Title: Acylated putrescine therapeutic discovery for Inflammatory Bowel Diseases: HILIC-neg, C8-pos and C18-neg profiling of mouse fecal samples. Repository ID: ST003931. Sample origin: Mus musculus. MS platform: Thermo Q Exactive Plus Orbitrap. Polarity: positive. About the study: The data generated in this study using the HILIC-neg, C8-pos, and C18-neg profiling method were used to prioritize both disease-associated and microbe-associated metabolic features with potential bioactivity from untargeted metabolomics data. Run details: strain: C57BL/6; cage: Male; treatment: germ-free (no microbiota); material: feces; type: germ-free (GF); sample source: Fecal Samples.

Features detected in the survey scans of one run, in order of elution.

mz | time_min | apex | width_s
761.043 | 5.68 | 1.8e5 | 6
410.314 | 5.68 | 1.8e5 | 4
424.282 | 5.68 | 7.1e5 | 4
339.345 | 5.68 | 4.4e5 | 12
691.596 | 5.68 | 2.6e5 | 3
622.575 | 5.68 | 1.7e5 | 3
456.441 | 5.69 | 4.6e5 | 4
513.039 | 5.69 | 2.6e5 | 5
571.741 | 5.69 | 1.8e5 | 5
343.332 | 5.70 | 2.5e5 | 4
322.251 | 5.70 | 5.3e5 | 5
636.554 | 5.70 | 4.8e5 | 6
715.500 | 5.70 | 4.2e5 | 6
542.390 | 5.70 | 2.7e5 | 6
442.400 | 5.70 | 1.8e5 | 4
415.390 | 5.70 | 1.7e5 | 5
449.154 | 5.70 | 3.2e5 | 7
527.715 | 5.70 | 2.9e5 | 6
513.374 | 5.70 | 2.4e5 | 5
760.542 | 5.70 | 2.3e5 | 7
288.922 | 5.71 | 2.4e5 | 5
296.220 | 5.71 | 6.4e5 | 6
252.045 | 5.71 | 2.2e5 | 6
498.698 | 5.71 | 1.9e5 | 5
302.937 | 5.72 | 1.9e5 | 5
716.513 | 5.74 | 2.7e5 | 6
738.529 | 5.74 | 2.6e5 | 8
455.334 | 5.74 | 2.1e5 | 4
471.201 | 5.75 | 1.7e5 | 3
717.017 | 5.75 | 2.1e5 | 7
498.363 | 5.75 | 2.0e5 | 9
525.172 | 5.75 | 1.8e5 | 3
425.304 | 5.76 | 5.3e5 | 3
569.478 | 5.76 | 2.9e5 | 3
538.387 | 5.77 | 7.5e5 | 4
457.185 | 5.77 | 2.7e5 | 3
390.201 | 5.77 | 2.1e5 | 4
717.613 | 5.77 | 1.8e5 | 4
403.213 | 5.77 | 4.0e5 | 3
395.214 | 5.77 | 3.6e5 | 4
496.340 | 5.77 | 1.8e5 | 5
328.230 | 5.78 | 7.4e5 | 3
379.262 | 5.78 | 2.4e5 | 3
523.360 | 5.78 | 1.6e5 | 3
339.220 | 5.78 | 2.5e5 | 3
694.502 | 5.78 | 1.8e5 | 7
609.483 | 5.79 | 7.4e5 | 2
508.376 | 5.79 | 6.9e5 | 3
305.245 | 5.79 | 5.3e5 | 2
353.236 | 5.79 | 4.9e5 | 4
374.306 | 5.79 | 4.8e5 | 4
929.685 | 5.79 | 4.2e5 | 3
430.332 | 5.79 | 4.2e5 | 4
380.247 | 5.79 | 3.1e5 | 4
923.668 | 5.79 | 2.6e5 | 3
997.674 | 5.79 | 1.7e5 | 3
389.197 | 5.79 | 1.0e6 | 4
381.231 | 5.79 | 9.4e5 | 3
257.267 | 5.79 | 5.3e5 | 34
367.216 | 5.79 | 4.5e5 | 3
334.310 | 5.79 | 4.0e5 | 10
631.465 | 5.79 | 3.8e5 | 3
488.311 | 5.79 | 3.6e5 | 3
693.435 | 5.79 | 3.0e5 | 3
885.721 | 5.79 | 1.7e5 | 3
975.778 | 5.79 | 1.7e5 | 1
406.297 | 5.80 | 6.6e5 | 4
392.288 | 5.80 | 2.6e5 | 16
453.368 | 5.80 | 2.2e5 | 6
654.332 | 5.80 | 2.1e5 | 5
711.574 | 5.80 | 6.5e5 | 6
421.309 | 5.80 | 6.3e5 | 2
961.774 | 5.80 | 2.0e5 | 2
620.438 | 5.80 | 1.9e5 | 1
368.201 | 5.80 | 1.8e5 | 3
687.418 | 5.80 | 1.7e5 | 3
685.535 | 5.81 | 7.4e5 | 3
300.290 | 5.81 | 3.5e5 | 5
719.560 | 5.81 | 3.1e5 | 2
372.347 | 5.81 | 2.6e5 | 5
423.267 | 5.81 | 1.8e5 | 5
765.602 | 5.81 | 1.1e6 | 3
679.518 | 5.81 | 9.7e5 | 3
376.322 | 5.81 | 6.9e5 | 1
510.392 | 5.81 | 4.7e5 | 3
513.303 | 5.81 | 4.2e5 | 2
983.756 | 5.81 | 3.4e5 | 1
561.737 | 5.81 | 3.1e5 | 2
532.721 | 5.81 | 1.8e5 | 2
552.740 | 5.81 | 1.8e5 | 1
779.618 | 5.82 | 3.0e5 | 2
341.351 | 5.82 | 1.7e5 | 2
605.763 | 5.82 | 1.6e5 | 4
612.447 | 5.82 | 6.6e5 | 5
508.347 | 5.83 | 5.8e5 | 4
404.344 | 5.83 | 3.4e5 | 3
642.602 | 5.83 | 3.2e5 | 3
785.667 | 5.83 | 2.6e5 | 3
757.655 | 5.83 | 4.5e5 | 3
807.593 | 5.83 | 3.2e5 | 2
576.413 | 5.83 | 2.4e5 | 2
511.256 | 5.84 | 3.8e5 | 2
312.316 | 5.84 | 3.1e5 | 2
784.665 | 5.85 | 1.0e6 | 4
1037.827 | 5.85 | 9.8e5 | 3
442.352 | 5.85 | 7.2e5 | 3
287.285 | 5.85 | 5.0e5 | 2
764.569 | 5.85 | 3.5e5 | 3
706.603 | 5.85 | 3.0e5 | 3
457.283 | 5.86 | 9.3e5 | 8
444.271 | 5.86 | 7.1e5 | 7
708.601 | 5.86 | 4.9e5 | 4
441.338 | 5.86 | 4.3e5 | 3
317.306 | 5.86 | 4.8e5 | 3
725.610 | 5.87 | 6.2e5 | 6
668.618 | 5.87 | 4.1e5 | 4
707.599 | 5.87 | 1.1e6 | 2
768.577 | 5.87 | 9.7e5 | 4
815.592 | 5.87 | 7.3e5 | 5
755.655 | 5.89 | 4.6e5 | 4
350.306 | 5.90 | 9.8e5 | 4
763.566 | 5.90 | 6.5e5 | 7
392.365 | 5.90 | 5.9e5 | 7
404.344 | 5.90 | 3.5e5 | 2
767.550 | 5.90 | 3.5e5 | 2
399.327 | 5.90 | 5.4e5 | 4
782.666 | 5.90 | 4.9e5 | 4
708.603 | 5.90 | 3.0e5 | 2
532.386 | 5.91 | 4.9e5 | 2
642.603 | 5.91 | 4.0e5 | 3
593.259 | 5.91 | 2.8e5 | 4
368.425 | 5.91 | 1.0e6 | 3
508.347 | 5.91 | 8.0e5 | 4
511.256 | 5.91 | 6.9e5 | 6
385.331 | 5.91 | 6.2e5 | 2
547.062 | 5.91 | 4.4e5 | 2
741.516 | 5.91 | 3.5e5 | 3
517.272 | 5.91 | 3.5e5 | 2
314.277 | 5.91 | 2.6e5 | 8
666.002 | 5.91 | 2.5e5 | 3
779.618 | 5.92 | 2.9e5 | 4
525.271 | 5.92 | 4.3e5 | 4
518.046 | 5.92 | 2.8e5 | 1
630.452 | 5.92 | 2.5e5 | 2
746.038 | 5.92 | 2.2e5 | 3
513.303 | 5.93 | 6.7e5 | 3
430.369 | 5.93 | 3.8e5 | 4
406.297 | 5.93 | 3.1e5 | 4
418.359 | 5.93 | 2.6e5 | 1
552.402 | 5.93 | 2.5e5 | 2
355.285 | 5.93 | 2.4e5 | 3
503.371 | 5.93 | 1.6e5 | 3
615.778 | 5.93 | 2.3e5 | 4
407.293 | 5.94 | 9.9e5 | 7
764.605 | 5.94 | 2.8e5 | 3
533.237 | 5.94 | 2.2e5 | 2
665.499 | 5.94 | 1.8e5 | 2
579.243 | 5.95 | 3.9e5 | 4
723.523 | 5.95 | 2.7e5 | 4
712.578 | 5.95 | 2.4e5 | 6
596.385 | 5.95 | 1.9e5 | 5
745.535 | 5.95 | 1.7e5 | 2
711.574 | 5.96 | 5.7e5 | 6
594.413 | 5.96 | 3.8e5 | 4
664.585 | 5.96 | 3.2e5 | 6
585.744 | 5.96 | 2.5e5 | 2
421.309 | 5.96 | 4.4e5 | 6
616.093 | 5.97 | 1.9e5 | 5
625.445 | 5.99 | 2.2e5 | 6
282.204 | 6.00 | 2.0e5 | 33
644.398 | 6.00 | 1.6e5 | 7
407.313 | 6.01 | 2.6e5 | 5
465.442 | 6.01 | 1.7e5 | 5
625.111 | 6.01 | 1.7e5 | 6
250.178 | 6.01 | 1.7e5 | 20
610.436 | 6.02 | 2.3e5 | 5
377.267 | 6.03 | 2.7e5 | 33
596.095 | 6.03 | 2.5e5 | 7
449.338 | 6.03 | 1.0e6 | 4
771.575 | 6.03 | 7.8e5 | 4
581.085 | 6.04 | 2.6e5 | 7
429.241 | 6.04 | 5.3e5 | 4
279.159 | 6.04 | 5.1e5 | 6
626.349 | 6.04 | 2.9e5 | 4
803.544 | 6.04 | 1.9e5 | 3
626.464 | 6.05 | 3.7e5 | 4
595.760 | 6.05 | 2.3e5 | 7
367.369 | 6.06 | 3.0e5 | 5
319.300 | 6.06 | 1.7e5 | 5
581.419 | 6.07 | 2.4e5 | 6
553.407 | 6.07 | 2.1e5 | 4
537.059 | 6.07 | 1.7e5 | 9
566.409 | 6.07 | 2.4e5 | 7
302.938 | 6.07 | 2.1e5 | 20
552.403 | 6.08 | 7.9e5 | 5
551.734 | 6.08 | 2.0e5 | 6
537.393 | 6.09 | 1.7e5 | 6
566.349 | 6.09 | 1.7e5 | 17
552.069 | 6.10 | 1.7e5 | 7
427.358 | 6.11 | 1.7e5 | 4
486.431 | 6.11 | 2.2e5 | 5
519.360 | 6.11 | 2.0e5 | 17
511.284 | 6.11 | 4.7e5 | 5
620.453 | 6.11 | 1.9e5 | 7
570.401 | 6.12 | 2.2e5 | 4
694.522 | 6.12 | 1.8e5 | 9
409.312 | 6.13 | 2.4e5 | 32
388.342 | 6.14 | 4.3e5 | 4
393.298 | 6.14 | 7.7e5 | 4
402.358 | 6.14 | 3.3e5 | 5
695.023 | 6.14 | 1.7e5 | 9
429.373 | 6.15 | 3.0e5 | 5
583.397 | 6.15 | 3.4e5 | 9
408.309 | 6.16 | 9.6e5 | 34
644.793 | 6.16 | 1.7e5 | 7
605.778 | 6.17 | 1.6e5 | 5
288.922 | 6.18 | 2.9e5 | 21
324.326 | 6.18 | 2.9e5 | 4
315.337 | 6.18 | 1.7e5 | 33
629.783 | 6.18 | 1.7e5 | 8
484.473 | 6.19 | 4.7e5 | 4
578.419 | 6.19 | 1.6e5 | 5
395.314 | 6.19 | 7.3e5 | 4
630.118 | 6.19 | 1.9e5 | 6
463.319 | 6.20 | 9.3e5 | 4
415.357 | 6.20 | 5.7e5 | 5
423.326 | 6.20 | 5.4e5 | 4
437.339 | 6.20 | 4.3e5 | 4
373.332 | 6.20 | 2.6e5 | 4
644.458 | 6.20 | 1.7e5 | 7
441.337 | 6.20 | 1.6e5 | 4
615.108 | 6.22 | 2.5e5 | 7
449.154 | 6.23 | 4.3e5 | 29
615.442 | 6.23 | 2.1e5 | 8
585.757 | 6.24 | 2.2e5 | 7
600.432 | 6.25 | 2.7e5 | 6
586.091 | 6.26 | 2.5e5 | 7
571.081 | 6.26 | 2.1e5 | 7
434.400 | 6.27 | 1.9e5 | 4
417.371 | 6.27 | 5.9e5 | 6
449.324 | 6.27 | 2.8e5 | 3
399.362 | 6.27 | 2.3e5 | 4
556.406 | 6.27 | 1.9e5 | 8
654.475 | 6.27 | 1.7e5 | 7
307.280 | 6.27 | 2.0e5 | 27
326.305 | 6.28 | 4.6e5 | 4
439.355 | 6.28 | 4.3e5 | 3
309.279 | 6.28 | 4.3e5 | 4
369.231 | 6.28 | 2.6e5 | 4
444.368 | 6.28 | 2.3e5 | 3
407.294 | 6.28 | 1.9e5 | 4
571.416 | 6.28 | 1.8e5 | 6
405.300 | 6.28 | 1.7e5 | 7
266.173 | 6.28 | 8.1e5 | 5
355.252 | 6.28 | 3.5e5 | 5
654.810 | 6.29 | 1.6e5 | 6
329.243 | 6.29 | 7.3e5 | 3
607.498 | 6.29 | 4.9e5 | 3
256.227 | 6.29 | 3.1e5 | 5
405.229 | 6.29 | 2.5e5 | 4
449.339 | 6.30 | 1.0e6 | 4
306.277 | 6.30 | 9.8e5 | 28
391.213 | 6.30 | 6.9e5 | 5
323.226 | 6.30 | 6.5e5 | 5
383.247 | 6.30 | 4.5e5 | 5
278.246 | 6.30 | 4.2e5 | 25
629.479 | 6.30 | 4.0e5 | 3
459.201 | 6.30 | 2.8e5 | 6
723.542 | 6.30 | 2.3e5 | 9
697.467 | 6.30 | 1.8e5 | 4
379.282 | 6.30 | 1.8e5 | 29
639.800 | 6.30 | 1.7e5 | 6
444.382 | 6.31 | 3.1e5 | 8
625.125 | 6.31 | 1.8e5 | 6
337.308 | 6.32 | 7.6e5 | 3
640.134 | 6.32 | 1.7e5 | 7
527.189 | 6.32 | 1.7e5 | 6
724.044 | 6.32 | 2.1e5 | 9
343.321 | 6.33 | 3.2e5 | 4
376.379 | 6.34 | 2.9e5 | 4
383.292 | 6.34 | 2.4e5 | 4
663.805 | 6.34 | 1.8e5 | 6
580.401 | 6.36 | 4.4e5 | 4
649.130 | 6.36 | 1.8e5 | 7
632.395 | 6.36 | 2.9e5 | 6
335.312 | 6.36 | 1.8e5 | 4
383.367 | 6.36 | 4.7e5 | 4
649.464 | 6.37 | 1.9e5 | 8
334.308 | 6.37 | 8.5e5 | 4
343.369 | 6.37 | 2.3e5 | 4
634.789 | 6.38 | 2.5e5 | 7
547.390 | 6.38 | 1.7e5 | 4
252.046 | 6.39 | 2.5e5 | 11
415.358 | 6.40 | 2.4e5 | 4
488.447 | 6.40 | 7.7e5 | 4
619.779 | 6.40 | 2.1e5 | 7
634.454 | 6.42 | 2.5e5 | 8
605.104 | 6.43 | 2.2e5 | 7
620.113 | 6.43 | 2.2e5 | 7
613.387 | 6.43 | 3.8e5 | 4
585.432 | 6.43 | 1.7e5 | 4
349.242 | 6.44 | 2.3e5 | 4
810.495 | 6.44 | 3.8e5 | 5
467.329 | 6.44 | 2.4e5 | 4
395.367 | 6.44 | 9.4e5 | 5
425.341 | 6.44 | 2.5e5 | 5
417.229 | 6.44 | 2.5e5 | 4
664.437 | 6.45 | 3.6e5 | 3
688.833 | 6.45 | 2.2e5 | 7
495.364 | 6.46 | 2.1e5 | 4
575.753 | 6.46 | 2.3e5 | 7
673.822 | 6.47 | 2.4e5 | 3
688.497 | 6.47 | 2.0e5 | 5
788.689 | 6.47 | 7.6e5 | 3
494.361 | 6.47 | 7.2e5 | 3
934.747 | 6.47 | 4.9e5 | 4
644.470 | 6.47 | 2.4e5 | 7
659.147 | 6.47 | 1.9e5 | 7
590.763 | 6.47 | 1.9e5 | 7
393.334 | 6.48 | 2.6e5 | 5
718.631 | 6.48 | 2.6e5 | 7
643.611 | 6.48 | 1.9e5 | 6
538.424 | 6.48 | 1.8e5 | 4
576.422 | 6.48 | 1.8e5 | 2
561.078 | 6.48 | 1.7e5 | 6
759.672 | 6.48 | 4.9e5 | 4
397.399 | 6.48 | 2.5e5 | 5
690.601 | 6.48 | 2.5e5 | 6
383.400 | 6.48 | 1.9e5 | 4
704.629 | 6.48 | 2.2e5 | 5
549.416 | 6.48 | 2.1e5 | 1
732.661 | 6.49 | 3.2e5 | 4
398.374 | 6.49 | 2.3e5 | 5
674.156 | 6.49 | 2.1e5 | 7
396.395 | 6.49 | 1.1e6 | 5
303.304 | 6.49 | 3.4e5 | 4
590.427 | 6.49 | 2.8e5 | 6
411.431 | 6.49 | 2.5e5 | 5
593.598 | 6.49 | 2.1e5 | 5
496.376 | 6.50 | 5.0e5 | 4
339.324 | 6.50 | 3.3e5 | 4
254.248 | 6.50 | 1.7e5 | 3
378.295 | 6.50 | 1.7e5 | 6
446.399 | 6.50 | 5.1e5 | 6
753.064 | 6.50 | 3.0e5 | 9
377.301 | 6.51 | 6.0e5 | 6
621.630 | 6.51 | 4.2e5 | 5
397.379 | 6.51 | 2.8e5 | 5
355.368 | 6.51 | 2.6e5 | 4
302.938 | 6.51 | 2.5e5 | 133
422.294 | 6.51 | 2.4e5 | 3
668.811 | 6.51 | 1.6e5 | 9
630.130 | 6.51 | 2.6e5 | 6
615.454 | 6.51 | 2.6e5 | 8
644.805 | 6.51 | 2.5e5 | 6
760.675 | 6.52 | 2.8e5 | 4
683.153 | 6.52 | 2.6e5 | 4
700.668 | 6.52 | 1.9e5 | 3
282.279 | 6.52 | 1.8e5 | 5
356.353 | 6.52 | 1.7e5 | 2
431.389 | 6.52 | 1.1e6 | 4
625.453 | 6.52 | 8.4e5 | 4
413.378 | 6.52 | 4.2e5 | 4
546.400 | 6.52 | 2.7e5 | 6
706.397 | 6.52 | 2.2e5 | 4
752.204 | 6.52 | 2.0e5 | 3
724.683 | 6.52 | 1.7e5 | 3
477.316 | 6.52 | 1.7e5 | 2
437.447 | 6.52 | 1.6e5 | 5
712.413 | 6.53 | 4.3e5 | 4
752.563 | 6.53 | 3.5e5 | 9
629.794 | 6.53 | 2.8e5 | 3
653.802 | 6.53 | 2.1e5 | 2
443.389 | 6.53 | 1.7e5 | 5
630.463 | 6.53 | 1.6e5 | 3
448.415 | 6.53 | 4.3e5 | 3
444.384 | 6.53 | 3.2e5 | 3
600.445 | 6.53 | 2.3e5 | 6
471.299 | 6.53 | 1.7e5 | 3
418.389 | 6.54 | 7.0e5 | 4
453.370 | 6.54 | 4.3e5 | 5
295.300 | 6.54 | 2.8e5 | 3
508.054 | 6.54 | 1.6e5 | 6
425.303 | 6.54 | 8.7e5 | 4
795.669 | 6.54 | 4.8e5 | 3
428.351 | 6.54 | 2.3e5 | 3
435.325 | 6.54 | 1.7e5 | 4
330.699 | 6.55 | 2.0e5 | 3
737.194 | 6.55 | 1.9e5 | 2
615.119 | 6.55 | 1.8e5 | 8
729.404 | 6.55 | 1.7e5 | 3
668.476 | 6.56 | 2.3e5 | 7
971.752 | 6.56 | 4.6e5 | 4
922.747 | 6.57 | 8.0e5 | 5
972.756 | 6.57 | 3.2e5 | 3
639.126 | 6.57 | 2.5e5 | 4
585.769 | 6.57 | 1.6e5 | 5
654.135 | 6.58 | 2.4e5 | 6
737.529 | 6.58 | 1.8e5 | 4
601.387 | 6.58 | 5.8e5 | 4
